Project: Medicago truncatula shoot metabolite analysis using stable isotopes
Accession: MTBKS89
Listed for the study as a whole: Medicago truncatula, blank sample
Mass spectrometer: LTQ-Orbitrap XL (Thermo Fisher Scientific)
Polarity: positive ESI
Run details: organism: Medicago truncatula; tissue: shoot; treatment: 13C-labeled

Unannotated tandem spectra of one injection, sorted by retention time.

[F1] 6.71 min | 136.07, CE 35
89.01:100 90.00:39 117.91:5 119.04:12

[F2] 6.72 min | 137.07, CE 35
89.01:27 90.01:100 91.06:5 118.93:7 120.03:9

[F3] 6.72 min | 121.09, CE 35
73.99:100

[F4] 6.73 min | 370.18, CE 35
203.25:4 267.93:5 285.85:6 299.10:19 316.92:13 334.26:21 334.91:100 351.39:4 352.41:35 353.04:52

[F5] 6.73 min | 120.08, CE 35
73.00:100 73.98:25

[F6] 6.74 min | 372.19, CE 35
146.92:4 151.09:4 168.84:8 186.08:7 187.01:6 188.09:8 189.14:7 204.25:9 205.00:5 206.06:11 207.09:8 208.22:3 258.91:4 270.03:5 279.02:8 279.83:18 288.00:45 288.84:63 289.81:5 300.17:5 301.18:15 317.94:5 319.01:15 336.11:33 336.91:100 353.87:26 354.89:93

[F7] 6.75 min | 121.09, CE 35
61.02:5 72.98:52 73.97:100

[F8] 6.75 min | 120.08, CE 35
72.99:100 74.05:28

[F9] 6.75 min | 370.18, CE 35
168.01:4 185.06:3 267.92:4 285.93:5 299.04:14 316.36:5 317.10:13 334.24:25 335.00:100 352.20:20 352.89:75

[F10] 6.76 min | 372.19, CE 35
133.12:3 146.97:3 168.99:3 186.18:4 188.08:9 189.13:7 190.14:4 195.46:4 196.19:4 204.26:8 205.34:7 206.23:8 207.14:10 208.13:3 259.03:5 269.89:7 279.00:17 279.92:18 287.96:100 288.86:97 289.71:10 301.05:13 317.98:3 319.10:10 336.00:33 336.91:83 353.82:24 354.95:62

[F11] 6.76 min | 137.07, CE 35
90.01:100 91.05:3 118.98:4 120.00:7

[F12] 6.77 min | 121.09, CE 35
61.05:5 61.93:3 72.94:52 73.99:100
